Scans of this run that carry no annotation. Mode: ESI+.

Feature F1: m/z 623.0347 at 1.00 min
* 267.9389 -> 6
* 287.9514 -> 6
* 291.9400 -> 6
* 329.9554 -> 6
* 331.9517 -> 6
* 333.9553 -> 9
* 351.9603 -> 7
* 352.9434 -> 6
* 353.9563 -> 5
* 373.9610 -> 6
* 393.9719 -> 12
* 395.9557 -> 5
* 413.9884 -> 13
* 415.9749 -> 14
* 455.9846 -> 23
* 457.9781 -> 7
* 475.9955 -> 25
* 477.9895 -> 49
* 478.9940 -> 8
* 540.0063 -> 99
* 541.0070 -> 18
* 558.0139 -> 40
* 559.0203 -> 7
* 623.0349 -> 100

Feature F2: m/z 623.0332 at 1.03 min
* 125.9892 -> 6
* 243.1348 -> 7
* 289.9394 -> 8
* 309.9459 -> 5
* 329.9589 -> 6
* 331.9579 -> 5
* 351.9636 -> 8
* 352.9476 -> 10
* 353.9627 -> 8
* 373.9671 -> 5
* 393.9766 -> 13
* 395.9751 -> 8
* 413.9799 -> 23
* 415.9716 -> 17
* 416.9655 -> 6
* 455.9901 -> 26
* 475.9973 -> 26
* 477.9865 -> 29
* 478.9901 -> 5
* 540.0074 -> 85
* 541.0082 -> 8
* 558.0180 -> 32
* 602.0192 -> 8
* 623.0331 -> 100

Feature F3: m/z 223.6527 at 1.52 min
* 72.0773 -> 5
* 84.0397 -> 3
* 84.0772 -> 26
* 86.0920 -> 22
* 107.0500 -> 4
* 110.0675 -> 5
* 110.1001 -> 3
* 120.0781 -> 100
* 121.0798 -> 7
* 129.0997 -> 20
* 130.0838 -> 28
* 147.1110 -> 20
* 149.0576 -> 10
* 166.0858 -> 21
* 167.0935 -> 4
* 173.1285 -> 18
* 177.1087 -> 3
* 185.1649 -> 6

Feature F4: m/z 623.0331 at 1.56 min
* 168.0012 -> 7
* 269.9370 -> 6
* 289.9424 -> 8
* 291.9366 -> 5
* 292.9221 -> 7
* 311.9505 -> 5
* 329.9557 -> 9
* 331.9584 -> 12
* 333.9564 -> 8
* 349.9739 -> 6
* 351.9590 -> 5
* 373.9649 -> 11
* 391.9737 -> 8
* 393.9716 -> 23
* 395.9680 -> 5
* 413.9773 -> 9
* 415.9776 -> 10
* 455.9900 -> 25
* 457.9804 -> 11
* 475.9978 -> 23
* 477.9896 -> 39
* 478.9885 -> 6
* 496.0134 -> 6
* 540.0094 -> 87
* 541.0154 -> 8
* 558.0159 -> 37
* 559.0234 -> 5
* 623.0342 -> 100

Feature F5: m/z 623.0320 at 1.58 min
* 204.9699 -> 8
* 227.9891 -> 7
* 245.9364 -> 10
* 287.9490 -> 6
* 290.9306 -> 7
* 291.9407 -> 9
* 311.9473 -> 7
* 331.9514 -> 13
* 351.9635 -> 7
* 393.9718 -> 26
* 395.9705 -> 7
* 413.9754 -> 14
* 415.9707 -> 20
* 455.9874 -> 29
* 456.9955 -> 7
* 457.9827 -> 19
* 475.9970 -> 27
* 477.9891 -> 60
* 494.0057 -> 13
* 540.0091 -> 100
* 541.0096 -> 17
* 558.0176 -> 30
* 559.0259 -> 7
* 602.0256 -> 6
* 623.0336 -> 98

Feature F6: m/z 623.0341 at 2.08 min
* 168.0000 -> 4
* 267.9461 -> 6
* 274.9323 -> 6
* 287.9492 -> 6
* 289.9443 -> 12
* 290.9288 -> 5
* 291.9384 -> 9
* 331.9579 -> 13
* 332.9351 -> 4
* 351.9605 -> 15
* 393.9722 -> 18
* 413.9856 -> 11
* 414.9676 -> 5
* 415.9705 -> 15
* 455.9933 -> 22
* 457.9813 -> 12
* 475.9960 -> 26
* 477.9914 -> 35
* 478.9960 -> 5
* 540.0077 -> 100
* 541.0079 -> 11
* 558.0205 -> 42
* 559.0093 -> 6
* 623.0329 -> 64

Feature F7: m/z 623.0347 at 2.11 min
* 247.9345 -> 6
* 269.9395 -> 8
* 274.9337 -> 5
* 311.9574 -> 5
* 329.9628 -> 5
* 331.9557 -> 14
* 332.9349 -> 5
* 333.9488 -> 6
* 336.9461 -> 6
* 349.9649 -> 5
* 351.9639 -> 16
* 373.9673 -> 5
* 391.9721 -> 4
* 393.9722 -> 32
* 394.9722 -> 5
* 395.9636 -> 7
* 413.9792 -> 24
* 415.9752 -> 7
* 416.9598 -> 4
* 455.9911 -> 28
* 457.9870 -> 6
* 475.9955 -> 23
* 477.0006 -> 6
* 477.9918 -> 40
* 540.0085 -> 100
* 541.0094 -> 14
* 558.0184 -> 24
* 623.0321 -> 74

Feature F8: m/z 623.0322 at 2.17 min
* 248.9785 -> 6
* 289.9532 -> 6
* 291.9437 -> 6
* 309.9573 -> 6
* 331.9483 -> 13
* 351.9623 -> 8
* 370.9562 -> 5
* 393.9728 -> 16
* 411.9862 -> 8
* 413.9770 -> 11
* 415.9719 -> 13
* 455.9861 -> 14
* 475.9922 -> 25
* 477.9874 -> 21
* 540.0054 -> 100
* 541.0088 -> 12
* 558.0129 -> 36
* 559.0261 -> 5
* 623.0330 -> 72

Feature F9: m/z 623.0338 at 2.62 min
* 211.0190 -> 7
* 227.9813 -> 6
* 269.9359 -> 6
* 272.9406 -> 8
* 290.9317 -> 7
* 331.9550 -> 17
* 351.9559 -> 11
* 352.9435 -> 6
* 373.9648 -> 6
* 393.9719 -> 28
* 395.9670 -> 10
* 413.9808 -> 17
* 415.9735 -> 24
* 455.9931 -> 16
* 457.9793 -> 6
* 475.9997 -> 26
* 476.9986 -> 9
* 477.9885 -> 35
* 496.0020 -> 7
* 540.0066 -> 71
* 540.0640 -> 8
* 541.0065 -> 9
* 558.0153 -> 43
* 623.0339 -> 100

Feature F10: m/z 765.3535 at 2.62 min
* 101.0695 -> 7
* 244.1292 -> 25
* 245.1335 -> 7
* 297.1226 -> 12
* 314.1455 -> 5
* 341.1838 -> 100
* 342.1873 -> 18
* 409.1476 -> 5
* 425.1740 -> 9
* 451.2272 -> 6

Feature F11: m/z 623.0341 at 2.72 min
* 81.0309 -> 5
* 129.0980 -> 9
* 136.0602 -> 15
* 240.1323 -> 9
* 269.9347 -> 5
* 289.9434 -> 5
* 331.9572 -> 6
* 351.9580 -> 5
* 353.9646 -> 5
* 371.9679 -> 5
* 393.9762 -> 17
* 395.9671 -> 6
* 411.9751 -> 4
* 413.9785 -> 13
* 415.9713 -> 5
* 433.9827 -> 6
* 442.1916 -> 5
* 455.9908 -> 9
* 475.9946 -> 16
* 477.9886 -> 24
* 540.0076 -> 100
* 541.0049 -> 7
* 558.0124 -> 23
* 559.0312 -> 5
* 623.0355 -> 69

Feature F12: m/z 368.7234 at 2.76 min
* 70.0606 -> 41
* 72.0812 -> 5
* 84.0349 -> 6
* 84.0769 -> 36
* 99.0956 -> 5
* 102.0519 -> 7
* 110.0696 -> 5
* 114.0903 -> 5
* 115.0827 -> 10
* 129.1001 -> 100
* 130.1047 -> 8
* 131.0802 -> 12
* 136.0715 -> 11
* 141.1008 -> 6
* 147.1110 -> 11
* 155.1149 -> 5
* 169.0956 -> 10
* 209.0939 -> 5
* 209.1326 -> 6
* 226.1227 -> 6
* 226.1546 -> 39
* 227.1043 -> 11
* 236.1377 -> 6
* 244.1654 -> 21
* 245.1662 -> 6
* 254.1495 -> 7
* 269.1969 -> 6
* 323.2044 -> 6

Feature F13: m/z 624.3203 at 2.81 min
* 70.0615 -> 2
* 129.1016 -> 2
* 331.9573 -> 3
* 393.9742 -> 4
* 413.9761 -> 3
* 415.9684 -> 2
* 455.9864 -> 3
* 475.9992 -> 5
* 477.9931 -> 6
* 540.0090 -> 15
* 558.0267 -> 4
* 622.0308 -> 100

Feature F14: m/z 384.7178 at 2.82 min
* 70.0602 -> 40
* 84.0403 -> 41
* 84.0749 -> 17
* 86.0920 -> 10
* 102.0519 -> 41
* 110.0660 -> 21
* 115.0854 -> 6
* 120.0781 -> 7
* 129.0984 -> 24
* 130.0844 -> 15
* 136.0730 -> 16
* 141.1007 -> 6
* 147.1123 -> 24
* 155.0802 -> 41
* 173.0900 -> 29
* 183.1492 -> 55
* 184.1104 -> 7
* 184.1527 -> 7
* 211.1197 -> 6
* 211.1438 -> 21
* 226.1544 -> 19
* 228.1323 -> 6
* 244.1647 -> 100
* 245.1692 -> 19
* 325.1901 -> 12
* 341.1912 -> 11
* 358.2085 -> 12
* 369.1812 -> 6

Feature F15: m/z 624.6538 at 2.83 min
* 70.0599 -> 2
* 129.1003 -> 2
* 289.9442 -> 2
* 349.9644 -> 2
* 351.9626 -> 2
* 393.9689 -> 3
* 413.9774 -> 3
* 415.9724 -> 3
* 455.9875 -> 5
* 475.9949 -> 3
* 477.9895 -> 7
* 540.0072 -> 13
* 541.0111 -> 4
* 558.0183 -> 7
* 622.0311 -> 100
* 623.0317 -> 15

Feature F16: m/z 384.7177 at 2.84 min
* 70.0606 -> 48
* 71.0638 -> 9
* 84.0401 -> 29
* 84.0768 -> 25
* 86.0924 -> 16
* 88.0345 -> 10
* 102.0514 -> 48
* 110.0661 -> 31
* 112.0843 -> 8
* 128.0688 -> 10
* 129.1000 -> 43
* 130.0826 -> 11
* 136.0740 -> 32
* 147.1118 -> 33
* 155.0803 -> 60
* 173.0905 -> 35
* 183.1486 -> 65
* 211.1429 -> 24
* 226.1550 -> 13
* 244.1665 -> 100
* 245.1716 -> 10
* 260.2024 -> 8
* 280.1628 -> 8
* 296.1631 -> 8
* 325.1899 -> 33
* 341.1848 -> 12
* 358.2087 -> 19
* 369.1782 -> 8

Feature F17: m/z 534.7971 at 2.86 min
* 70.0608 -> 57
* 84.0394 -> 7
* 84.0791 -> 7
* 86.0904 -> 9
* 98.0571 -> 17
* 110.0669 -> 11
* 126.0534 -> 35
* 127.0486 -> 8
* 127.0844 -> 100
* 128.0874 -> 17
* 129.0992 -> 32
* 136.0721 -> 12
* 147.0701 -> 10
* 155.0806 -> 84
* 156.0799 -> 10
* 159.0785 -> 9
* 167.1167 -> 12
* 186.1222 -> 10
* 195.1138 -> 13
* 244.1282 -> 41
* 252.1358 -> 21
* 269.1639 -> 8
* 283.1784 -> 22
* 312.1772 -> 20
* 380.2310 -> 36
* 381.2399 -> 9
* 477.2797 -> 14
* 526.2994 -> 20

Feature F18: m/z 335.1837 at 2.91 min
* 72.0770 -> 20
* 74.0550 -> 5
* 84.0410 -> 5
* 84.0766 -> 10
* 86.0940 -> 5
* 95.0553 -> 6
* 102.0516 -> 13
* 110.0668 -> 11
* 120.0635 -> 13
* 124.0850 -> 22
* 129.0992 -> 9
* 136.0731 -> 6
* 180.0755 -> 11
* 190.0957 -> 10
* 208.1075 -> 6
* 209.1045 -> 9
* 211.1449 -> 4
* 235.1201 -> 20
* 237.0982 -> 8
* 245.1018 -> 4
* 253.1297 -> 12
* 263.1152 -> 27
* 264.1019 -> 13
* 281.1257 -> 100
* 282.1266 -> 14
* 292.1404 -> 7
* 310.1515 -> 6
* 320.1352 -> 15

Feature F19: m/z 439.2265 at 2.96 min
* 70.0607 -> 37
* 72.0763 -> 43
* 86.0923 -> 6
* 110.0682 -> 100
* 111.0713 -> 8
* 120.0781 -> 8
* 129.0991 -> 6
* 143.1163 -> 37
* 156.0757 -> 10
* 162.1009 -> 9
* 171.1099 -> 9
* 199.1083 -> 23
* 215.1384 -> 70
* 216.1423 -> 5
* 221.1052 -> 27
* 227.1027 -> 30
* 239.1132 -> 11
* 249.1000 -> 8
* 250.0812 -> 6
* 267.1077 -> 17
* 334.1883 -> 10
* 352.1974 -> 7
* 354.1733 -> 19
* 354.6779 -> 6
* 356.1434 -> 26
* 378.1406 -> 11
* 396.1552 -> 15
* 424.1552 -> 10

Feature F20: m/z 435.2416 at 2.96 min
* 70.0608 -> 28
* 72.0770 -> 21
* 84.0399 -> 21
* 101.0675 -> 10
* 102.0516 -> 12
* 110.0671 -> 42
* 129.0993 -> 29
* 140.0693 -> 26
* 141.1010 -> 16
* 147.1129 -> 10
* 183.1476 -> 20
* 185.0926 -> 16
* 199.1086 -> 14
* 203.1021 -> 100
* 211.1445 -> 33
* 215.1363 -> 22
* 221.1015 -> 23
* 226.1516 -> 15
* 231.0957 -> 22
* 244.1646 -> 61
* 245.1665 -> 13
* 267.1060 -> 13
* 325.1877 -> 26
* 341.1797 -> 12
* 351.2075 -> 10
* 356.1463 -> 14
* 358.2090 -> 15
* 396.1530 -> 13

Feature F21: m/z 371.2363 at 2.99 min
* 70.0592 -> 13
* 84.0406 -> 12
* 84.0775 -> 27
* 86.0938 -> 14
* 110.0694 -> 19
* 120.0761 -> 12
* 129.0999 -> 100
* 130.1023 -> 11
* 136.0703 -> 7
* 139.0844 -> 9
* 147.1117 -> 6
* 158.0902 -> 5
* 173.1308 -> 6
* 183.1097 -> 6
* 195.1115 -> 7
* 222.1235 -> 5
* 223.1077 -> 9
* 226.1192 -> 5
* 228.1360 -> 5
* 229.1194 -> 5
* 237.1266 -> 7
* 240.1333 -> 17
* 241.1302 -> 10
* 258.1557 -> 10
* 314.1374 -> 5

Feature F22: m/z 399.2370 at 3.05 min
* 70.0627 -> 10
* 84.0403 -> 10
* 84.0772 -> 14
* 86.0917 -> 19
* 102.0518 -> 7
* 110.0664 -> 9
* 112.0848 -> 7
* 113.0671 -> 10
* 115.0851 -> 21
* 120.0790 -> 8
* 129.0994 -> 16
* 132.0992 -> 8
* 136.0720 -> 10
* 140.0794 -> 8
* 159.0734 -> 7
* 197.1300 -> 17
* 209.0928 -> 26
* 210.0943 -> 7
* 223.1217 -> 7
* 227.1043 -> 7
* 229.1571 -> 8
* 240.1464 -> 11
* 251.1146 -> 16
* 269.1270 -> 9
* 271.1807 -> 13
* 286.1525 -> 100
* 287.1548 -> 10
* 399.2379 -> 64

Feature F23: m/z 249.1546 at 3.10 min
* 70.0238 -> 3
* 84.0419 -> 4
* 84.0766 -> 100
* 85.0359 -> 10
* 85.0791 -> 4
* 86.0922 -> 27
* 88.0357 -> 9
* 102.0509 -> 7
* 110.0192 -> 9
* 110.0663 -> 3
* 111.0909 -> 4
* 113.1029 -> 7
* 129.0637 -> 5
* 129.1002 -> 61
* 130.1030 -> 7
* 139.0849 -> 7
* 141.0987 -> 8
* 156.1011 -> 4
* 168.0985 -> 3
* 195.1148 -> 6
* 201.1241 -> 5
* 213.1214 -> 7
* 222.1247 -> 4
* 223.1076 -> 6
* 240.1343 -> 24
* 241.1386 -> 7
* 242.1455 -> 5
* 243.1712 -> 4

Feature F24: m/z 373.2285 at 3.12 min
* 70.0248 -> 5
* 84.0398 -> 8
* 84.0767 -> 73
* 85.0797 -> 4
* 86.0922 -> 58
* 87.0968 -> 6
* 88.0351 -> 7
* 101.1037 -> 8
* 102.0510 -> 4
* 120.0812 -> 6
* 129.1002 -> 100
* 130.0874 -> 4
* 130.1046 -> 10
* 141.1009 -> 7
* 147.1116 -> 4
* 156.1004 -> 20
* 195.1118 -> 4
* 201.1226 -> 65
* 222.1254 -> 4
* 240.1346 -> 31
* 241.1233 -> 5
* 242.1847 -> 4
* 243.1719 -> 9
* 252.1705 -> 5
* 258.1460 -> 12
* 260.1994 -> 16
* 286.1427 -> 4
* 371.2319 -> 6

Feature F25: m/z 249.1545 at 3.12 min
* 69.0656 -> 6
* 73.0339 -> 4
* 84.0769 -> 92
* 85.0350 -> 13
* 86.0919 -> 33
* 87.0948 -> 5
* 88.0365 -> 10
* 102.0515 -> 6
* 110.0196 -> 10
* 110.0672 -> 3
* 112.0727 -> 7
* 113.1043 -> 15
* 124.0357 -> 6
* 129.0999 -> 100
* 130.1035 -> 4
* 139.0830 -> 5
* 141.0994 -> 13
* 156.0989 -> 4
* 166.0904 -> 5
* 184.0959 -> 4
* 194.1286 -> 4
* 195.1110 -> 5
* 205.1011 -> 3
* 213.1227 -> 3
* 240.1336 -> 21
* 241.1189 -> 8
* 241.1503 -> 3
* 243.1700 -> 8

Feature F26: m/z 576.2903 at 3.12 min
* 70.0604 -> 9
* 84.0775 -> 11
* 86.0917 -> 15
* 110.0682 -> 100
* 111.0724 -> 11
* 129.1001 -> 21
* 130.0854 -> 16
* 136.0745 -> 13
* 147.1123 -> 17
* 166.0584 -> 6
* 183.1110 -> 8
* 213.0869 -> 10
* 216.1394 -> 6
* 229.1576 -> 10
* 234.1464 -> 35
* 235.1178 -> 6
* 303.1662 -> 7
* 314.1371 -> 10
* 320.1744 -> 23
* 321.1769 -> 37
* 327.1354 -> 6
* 348.1671 -> 39
* 349.1699 -> 18
* 371.1568 -> 19
* 456.2479 -> 14
* 484.2426 -> 8
* 491.2826 -> 6
* 576.2897 -> 19

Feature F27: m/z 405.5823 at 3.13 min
* 70.0600 -> 25
* 84.0763 -> 43
* 85.0787 -> 3
* 86.0923 -> 24
* 101.1084 -> 5
* 102.0506 -> 6
* 110.0691 -> 11
* 112.0823 -> 7
* 120.0763 -> 13
* 129.1001 -> 100
* 130.0871 -> 5
* 130.1047 -> 14
* 136.0733 -> 10
* 145.0914 -> 4
* 147.1111 -> 4
* 187.1040 -> 3
* 197.1273 -> 3
* 197.1663 -> 6
* 199.1791 -> 5
* 215.1396 -> 5
* 222.1254 -> 5
* 240.1372 -> 15
* 244.1698 -> 4
* 258.1478 -> 4
* 285.2328 -> 3
* 286.1482 -> 4
* 294.1844 -> 4
* 346.6970 -> 4

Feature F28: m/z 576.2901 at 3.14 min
* 70.0603 -> 9
* 84.0769 -> 15
* 86.0924 -> 18
* 110.0685 -> 100
* 111.0702 -> 9
* 129.0998 -> 18
* 130.0844 -> 15
* 147.1114 -> 10
* 183.1102 -> 9
* 185.0876 -> 4
* 201.1233 -> 6
* 213.0861 -> 8
* 216.1372 -> 7
* 229.1549 -> 4
* 234.1465 -> 15
* 235.1187 -> 4
* 274.1027 -> 4
* 314.1356 -> 8
* 320.1735 -> 14
* 321.1774 -> 18
* 348.1699 -> 40
* 349.1690 -> 6
* 353.1474 -> 6
* 371.1608 -> 11
* 456.2467 -> 7
* 491.2789 -> 4
* 560.2491 -> 6
* 576.2867 -> 16

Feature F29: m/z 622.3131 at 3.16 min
* 70.0601 -> 21
* 84.0743 -> 10
* 86.0933 -> 10
* 102.0542 -> 13
* 110.0656 -> 11
* 120.0774 -> 9
* 129.1000 -> 15
* 140.0682 -> 9
* 159.0745 -> 12
* 203.1028 -> 100
* 231.0979 -> 22
* 291.9399 -> 8
* 331.9566 -> 16
* 351.9603 -> 11
* 359.1746 -> 8
* 371.9728 -> 10
* 373.9706 -> 10
* 386.2023 -> 10
* 393.9712 -> 19
* 413.9775 -> 15
* 415.9763 -> 16
* 438.2138 -> 8
* 455.9899 -> 11
* 465.2326 -> 11
* 475.9956 -> 25
* 477.9910 -> 38
* 540.0101 -> 70
* 558.0121 -> 30

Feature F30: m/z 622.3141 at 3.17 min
* 70.0592 -> 15
* 84.0771 -> 12
* 101.0676 -> 14
* 110.0639 -> 16
* 129.1028 -> 19
* 136.0578 -> 11
* 157.0569 -> 9
* 201.1207 -> 12
* 203.1038 -> 65
* 204.1024 -> 12
* 231.0626 -> 10
* 231.0977 -> 17
* 240.0979 -> 9
* 258.1108 -> 9
* 309.9530 -> 9
* 331.9517 -> 12
* 349.1761 -> 10
* 393.9703 -> 18
* 413.9794 -> 26
* 415.9783 -> 18
* 455.9899 -> 23
* 457.9865 -> 11
* 475.9948 -> 31
* 477.9926 -> 44
* 479.0005 -> 11
* 540.0076 -> 100
* 541.0107 -> 11
* 558.0192 -> 33

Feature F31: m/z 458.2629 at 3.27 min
* 70.0604 -> 19
* 72.0762 -> 12
* 86.0922 -> 14
* 102.0530 -> 4
* 110.0697 -> 5
* 112.0839 -> 4
* 127.0841 -> 4
* 129.1005 -> 8
* 136.0716 -> 4
* 138.0541 -> 4
* 155.0803 -> 6
* 159.1135 -> 7
* 173.1303 -> 5
* 183.1109 -> 4
* 201.1256 -> 4
* 209.0937 -> 5
* 215.1388 -> 100
* 216.1418 -> 18
* 230.0765 -> 7
* 240.1185 -> 5
* 244.1308 -> 5
* 272.1635 -> 21
* 291.1467 -> 13
* 353.1414 -> 4

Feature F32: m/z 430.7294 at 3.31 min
* 70.0617 -> 7
* 84.0785 -> 4
* 86.0924 -> 23
* 110.0691 -> 4
* 112.0843 -> 6
* 115.0833 -> 9
* 120.0799 -> 7
* 127.0846 -> 4
* 129.1008 -> 9
* 141.1002 -> 13
* 156.0106 -> 4
* 156.1008 -> 14
* 172.1085 -> 4
* 183.1143 -> 8
* 197.1033 -> 12
* 201.1229 -> 100
* 202.1280 -> 8
* 229.1194 -> 6
* 255.1101 -> 5
* 268.1446 -> 6
* 285.1672 -> 6
* 303.1814 -> 6
* 312.1327 -> 13
* 313.1335 -> 4
* 328.2097 -> 7
* 358.1734 -> 4
* 383.1686 -> 11
* 400.1972 -> 16

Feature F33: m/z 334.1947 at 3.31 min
* 70.0606 -> 30
* 84.0763 -> 24
* 86.0930 -> 20
* 104.0481 -> 11
* 110.0685 -> 41
* 119.0471 -> 11
* 129.0995 -> 19
* 130.0837 -> 22
* 136.0737 -> 66
* 146.0590 -> 17
* 147.1114 -> 29
* 166.0604 -> 20
* 167.0907 -> 21
* 169.1329 -> 25
* 188.0690 -> 10
* 193.1071 -> 10
* 195.0858 -> 16
* 217.1337 -> 18
* 221.1016 -> 13
* 222.0918 -> 13
* 229.1520 -> 21
* 239.1132 -> 100
* 240.1172 -> 21
* 251.1038 -> 35
* 252.1091 -> 10
* 278.1521 -> 20
* 296.1371 -> 20
* 322.1525 -> 55

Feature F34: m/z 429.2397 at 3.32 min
* 70.0606 -> 6
* 84.0771 -> 6
* 86.0932 -> 27
* 100.0365 -> 6
* 102.0498 -> 7
* 112.0856 -> 5
* 120.0621 -> 9
* 120.0774 -> 10
* 129.0635 -> 8
* 129.1013 -> 12
* 141.0986 -> 9
* 155.0825 -> 8
* 156.1000 -> 20
* 157.1016 -> 5
* 183.1144 -> 8
* 184.0951 -> 8
* 185.1027 -> 5
* 197.1024 -> 10
* 201.1234 -> 100
* 202.1278 -> 8
* 229.1190 -> 8
* 253.1253 -> 6
* 255.1064 -> 7
* 285.1645 -> 6
* 312.1314 -> 9
* 328.2124 -> 7
* 383.1745 -> 13
* 400.1926 -> 14

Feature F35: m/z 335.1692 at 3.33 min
* 70.0600 -> 19
* 84.0767 -> 31
* 86.0921 -> 27
* 91.0526 -> 9
* 104.0502 -> 25
* 107.0456 -> 10
* 110.0672 -> 13
* 119.0466 -> 11
* 129.1005 -> 21
* 130.0841 -> 34
* 136.0733 -> 100
* 137.0753 -> 9
* 146.0585 -> 22
* 147.1112 -> 34
* 166.0599 -> 7
* 167.0912 -> 9
* 169.1332 -> 29
* 191.0824 -> 12
* 195.0889 -> 12
* 206.0816 -> 16
* 217.1371 -> 17
* 221.1040 -> 11
* 239.1146 -> 46
* 240.1190 -> 8
* 251.1032 -> 37
* 278.1544 -> 19
* 296.1366 -> 8
* 322.1555 -> 11

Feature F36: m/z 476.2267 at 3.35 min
* 84.0405 -> 5
* 84.0756 -> 11
* 86.0928 -> 38
* 88.0361 -> 7
* 102.0522 -> 17
* 120.0775 -> 20
* 129.0995 -> 17
* 130.0843 -> 8
* 141.1006 -> 15
* 147.1102 -> 12
* 156.1001 -> 17
* 159.0750 -> 18
* 181.0594 -> 7
* 183.1118 -> 8
* 187.0708 -> 20
* 199.0711 -> 12
* 201.1229 -> 100
* 202.1264 -> 13
* 217.0839 -> 10
* 226.0807 -> 5
* 229.1183 -> 7
* 234.1243 -> 7
* 241.0829 -> 6
* 244.0954 -> 7
* 245.0782 -> 11
* 294.1816 -> 17
* 316.1180 -> 8
* 408.2299 -> 5

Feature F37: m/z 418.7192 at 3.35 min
* 70.0615 -> 9
* 74.0560 -> 15
* 84.0412 -> 12
* 86.0923 -> 31
* 101.0686 -> 15
* 102.0515 -> 9
* 112.0829 -> 5
* 115.0847 -> 6
* 120.0788 -> 7
* 127.0474 -> 5
* 129.1000 -> 12
* 142.1204 -> 19
* 143.1165 -> 13
* 155.0433 -> 7
* 169.1337 -> 7
* 172.0703 -> 12
* 175.1142 -> 8
* 187.1427 -> 100
* 188.1471 -> 15
* 216.0984 -> 5
* 251.1108 -> 8
* 256.0939 -> 5
* 263.1396 -> 10
* 269.1241 -> 6
* 283.1043 -> 7
* 305.1593 -> 10
* 322.1918 -> 9
* 348.1278 -> 6

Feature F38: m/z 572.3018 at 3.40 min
* 70.0611 -> 30
* 74.0553 -> 15
* 84.0764 -> 25
* 86.0933 -> 12
* 101.0661 -> 17
* 129.1002 -> 100
* 140.0679 -> 13
* 168.0607 -> 16
* 183.1497 -> 12
* 185.0926 -> 33
* 187.1099 -> 15
* 203.1018 -> 70
* 204.1081 -> 11
* 213.0873 -> 20
* 216.1343 -> 41
* 231.0987 -> 50
* 240.1345 -> 25
* 258.1430 -> 15
* 313.1934 -> 28
* 332.1502 -> 17
* 345.1774 -> 19
* 355.1584 -> 13
* 359.1577 -> 25
* 424.2214 -> 13
* 442.2343 -> 34
* 490.2897 -> 19
* 525.2651 -> 12
* 543.2814 -> 15

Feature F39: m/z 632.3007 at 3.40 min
* 70.0605 -> 28
* 84.0404 -> 16
* 86.0919 -> 9
* 101.0693 -> 15
* 102.0528 -> 25
* 110.0681 -> 10
* 129.1017 -> 13
* 144.0636 -> 13
* 172.0604 -> 23
* 186.0905 -> 10
* 203.1013 -> 100
* 216.1002 -> 12
* 231.0979 -> 13
* 241.0798 -> 9
* 259.0907 -> 19
* 266.1143 -> 77
* 267.1127 -> 12
* 280.2020 -> 11
* 301.1029 -> 41
* 314.1465 -> 11
* 326.1461 -> 12
* 335.1737 -> 36
* 363.1706 -> 39
* 371.1705 -> 9
* 448.2509 -> 15
* 476.2505 -> 18
* 533.2664 -> 11
* 568.2447 -> 9

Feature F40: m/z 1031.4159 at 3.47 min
* 147.0753 -> 11
* 157.0977 -> 8
* 168.0623 -> 8
* 226.1189 -> 7
* 234.1087 -> 55
* 245.0766 -> 40
* 312.1576 -> 13
* 340.1527 -> 18
* 342.0939 -> 28
* 358.1630 -> 14
* 360.1047 -> 65
* 361.1146 -> 11
* 395.1555 -> 9
* 409.1774 -> 14
* 437.1672 -> 8
* 455.1787 -> 100
* 456.1751 -> 20
* 473.1889 -> 25
* 556.2409 -> 7
* 566.2115 -> 12
* 584.2206 -> 39
* 585.2281 -> 15
* 681.2403 -> 25
* 699.2457 -> 70
* 700.2494 -> 25
* 798.3192 -> 21
* 799.3132 -> 11
* 886.3457 -> 8

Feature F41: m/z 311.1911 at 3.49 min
* 70.0596 -> 14
* 84.0750 -> 3
* 86.0927 -> 55
* 87.0966 -> 5
* 95.0564 -> 6
* 110.0684 -> 100
* 111.0701 -> 8
* 120.0796 -> 3
* 122.0704 -> 3
* 132.0990 -> 2
* 136.0840 -> 8
* 138.0662 -> 7
* 157.1326 -> 27
* 158.1361 -> 3
* 162.1018 -> 18
* 163.1021 -> 3
* 164.0809 -> 4
* 166.0605 -> 29
* 181.1070 -> 25
* 207.1244 -> 29
* 208.1287 -> 2
* 209.1037 -> 15
* 210.1062 -> 3
* 227.1109 -> 2
* 235.1192 -> 55
* 236.1212 -> 9
* 304.1730 -> 3
* 306.1574 -> 5

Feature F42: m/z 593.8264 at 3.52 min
* 72.0760 -> 19
* 84.0399 -> 71
* 84.0767 -> 86
* 86.0931 -> 32
* 101.0669 -> 34
* 102.0509 -> 24
* 110.0668 -> 20
* 118.0839 -> 39
* 129.1010 -> 55
* 171.1129 -> 18
* 183.1117 -> 58
* 197.1663 -> 18
* 223.1085 -> 14
* 229.1206 -> 100
* 230.1155 -> 38
* 241.0838 -> 22
* 242.1530 -> 24
* 258.1094 -> 15
* 299.1770 -> 16
* 312.1281 -> 16
* 342.2516 -> 26
* 356.1968 -> 23
* 357.1787 -> 16
* 370.2460 -> 24
* 397.7318 -> 15
* 406.7422 -> 19
* 455.3378 -> 15
* 483.3346 -> 35

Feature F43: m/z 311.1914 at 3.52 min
* 70.0616 -> 11
* 84.0772 -> 14
* 86.0926 -> 42
* 95.0588 -> 8
* 110.0689 -> 100
* 111.0726 -> 11
* 120.0754 -> 7
* 129.1001 -> 18
* 136.0751 -> 15
* 137.0763 -> 7
* 138.0629 -> 14
* 157.1318 -> 25
* 162.1027 -> 12
* 164.0787 -> 5
* 166.0599 -> 17
* 181.1083 -> 18
* 185.1285 -> 8
* 207.1234 -> 24
* 209.1044 -> 19
* 227.1117 -> 8
* 235.1208 -> 51
* 236.1253 -> 5

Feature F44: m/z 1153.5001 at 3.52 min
* 213.1600 -> 8
* 276.1356 -> 8
* 277.1192 -> 9
* 294.1455 -> 15
* 345.1440 -> 9
* 432.1369 -> 27
* 446.1528 -> 8
* 510.2307 -> 8
* 529.2598 -> 11
* 574.2158 -> 9
* 630.1994 -> 9
* 644.2939 -> 17
* 645.2866 -> 8
* 648.2101 -> 14
* 665.2408 -> 9
* 731.3218 -> 13
* 732.3224 -> 8
* 739.2852 -> 10
* 776.2639 -> 9
* 842.3632 -> 16
* 860.3644 -> 34
* 861.3798 -> 9
* 941.3464 -> 30
* 942.3483 -> 15
* 988.4220 -> 24
* 989.4153 -> 10
* 1135.4891 -> 9
* 1153.4987 -> 100

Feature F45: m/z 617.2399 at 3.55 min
* 70.0611 -> 74
* 86.0918 -> 98
* 102.0504 -> 39
* 110.0708 -> 33
* 120.0768 -> 100
* 126.0531 -> 26
* 129.0992 -> 48
* 143.1174 -> 32
* 166.0868 -> 82
* 171.1147 -> 34
* 185.1338 -> 40
* 185.1657 -> 52
* 213.1583 -> 36
* 215.1393 -> 40
* 217.0851 -> 30
* 226.1196 -> 39
* 230.1295 -> 25
* 231.1111 -> 29
* 235.1165 -> 29
* 243.1333 -> 28
* 245.0756 -> 29
* 263.1359 -> 31
* 277.1193 -> 33
* 278.1265 -> 27
* 340.1967 -> 24
* 477.9920 -> 49
* 540.0071 -> 71
* 558.0228 -> 62

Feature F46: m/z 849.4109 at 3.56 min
* 110.0690 -> 46
* 111.0724 -> 5
* 189.1238 -> 5
* 213.0865 -> 16
* 235.1203 -> 7
* 290.1714 -> 11
* 314.1350 -> 18
* 320.1720 -> 25
* 332.1382 -> 5
* 348.1681 -> 70
* 349.1713 -> 13
* 371.1594 -> 10
* 456.2478 -> 6
* 484.2415 -> 8
* 485.2484 -> 5
* 502.2512 -> 61
* 503.2586 -> 17
* 560.2483 -> 20
* 561.2493 -> 8
* 621.3079 -> 5
* 639.3080 -> 7
* 643.2807 -> 8
* 661.3007 -> 8
* 662.2949 -> 6
* 718.3159 -> 7
* 807.9959 -> 6
* 831.3979 -> 5
* 849.4095 -> 100

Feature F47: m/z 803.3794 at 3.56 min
* 86.0910 -> 19
* 157.0965 -> 20
* 167.0803 -> 19
* 185.0926 -> 38
* 217.0825 -> 25
* 224.1034 -> 37
* 242.1149 -> 54
* 245.0780 -> 56
* 280.1642 -> 38
* 284.0865 -> 17
* 298.1790 -> 33
* 311.1374 -> 55
* 312.1403 -> 18
* 327.2010 -> 28
* 329.1530 -> 18
* 337.1867 -> 27
* 371.1198 -> 29
* 389.1328 -> 35
* 415.2564 -> 100
* 424.2191 -> 28
* 472.2787 -> 28
* 537.1992 -> 17
* 555.2064 -> 51
* 573.2181 -> 28
* 640.2944 -> 17
* 668.2906 -> 61
* 669.2928 -> 18
* 686.2966 -> 26

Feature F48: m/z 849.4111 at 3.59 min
* 110.0682 -> 32
* 185.0935 -> 4
* 213.0876 -> 8
* 235.1219 -> 5
* 263.1117 -> 5
* 290.1689 -> 5
* 296.1237 -> 4
* 314.1325 -> 5
* 320.1732 -> 22
* 348.1683 -> 57
* 349.1732 -> 20
* 350.1675 -> 6
* 353.1528 -> 6
* 371.1490 -> 6
* 484.2406 -> 5
* 502.2528 -> 47
* 503.2565 -> 14
* 560.2507 -> 14
* 561.2485 -> 4
* 621.3089 -> 4
* 639.2982 -> 6
* 661.2930 -> 7
* 662.3132 -> 4
* 718.3246 -> 4
* 736.3276 -> 5
* 807.9953 -> 15
* 831.3940 -> 5
* 849.4117 -> 100

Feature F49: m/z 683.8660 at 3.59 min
* 70.0611 -> 11
* 84.0387 -> 9
* 129.1012 -> 100
* 136.0730 -> 9
* 185.0940 -> 13
* 187.1119 -> 10
* 208.1084 -> 10
* 209.0930 -> 9
* 211.1411 -> 9
* 215.1416 -> 12
* 216.1345 -> 16
* 226.1171 -> 16
* 233.1584 -> 11
* 240.1367 -> 10
* 313.1930 -> 30
* 325.1902 -> 9
* 345.1770 -> 9
* 369.1754 -> 11
* 396.1940 -> 9
* 424.2229 -> 12
* 442.2346 -> 18
* 465.2111 -> 17
* 466.1962 -> 21
* 483.2225 -> 46
* 490.2861 -> 10
* 563.2437 -> 9
* 580.2670 -> 12
* 674.3745 -> 33

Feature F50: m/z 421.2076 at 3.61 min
* 70.0610 -> 42
* 84.0759 -> 37
* 86.0913 -> 27
* 116.0674 -> 12
* 120.0775 -> 41
* 127.0838 -> 10
* 129.0999 -> 100
* 130.1022 -> 10
* 136.0740 -> 44
* 155.0766 -> 33
* 159.0901 -> 9
* 166.0854 -> 15
* 186.1230 -> 46
* 187.1429 -> 13
* 199.1806 -> 15
* 218.1516 -> 11
* 222.0935 -> 11
* 225.1035 -> 13
* 243.1461 -> 15
* 256.1259 -> 9
* 259.1449 -> 11
* 267.1150 -> 10
* 281.1239 -> 10
* 284.1271 -> 43
* 300.1577 -> 15
* 307.6834 -> 12
* 317.1674 -> 14
* 397.2148 -> 10

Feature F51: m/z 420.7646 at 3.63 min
* 70.0604 -> 37
* 84.0775 -> 17
* 86.0925 -> 100
* 87.0953 -> 10
* 102.0503 -> 13
* 110.0676 -> 12
* 120.0782 -> 17
* 127.0841 -> 18
* 129.0999 -> 44
* 130.0825 -> 9
* 132.0997 -> 8
* 136.0728 -> 9
* 147.1111 -> 9
* 155.0799 -> 46
* 186.1215 -> 13
* 187.0702 -> 13
* 187.1065 -> 14
* 188.0723 -> 23
* 199.1802 -> 15
* 213.0861 -> 14
* 215.1389 -> 18
* 218.1507 -> 25
* 256.1300 -> 13
* 284.1246 -> 92
* 285.1295 -> 9
* 300.1566 -> 10
* 331.2388 -> 9
* 397.2079 -> 17

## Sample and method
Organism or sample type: Homo sapiens
MS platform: maXis
Study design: Longitudinal sputum samples from six adults with cystic fibrosis were collected over about a year through stable periods, exacerbations and antibiotic treatment. The study examines how the microbiome and metabolome change over time and across disease states.
Clinical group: cystic fibrosis
Extract: ethyl acetate and methanol
Material: sputum
Method: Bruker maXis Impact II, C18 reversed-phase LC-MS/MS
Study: Longitudinal CF Sputum Samples
Accession: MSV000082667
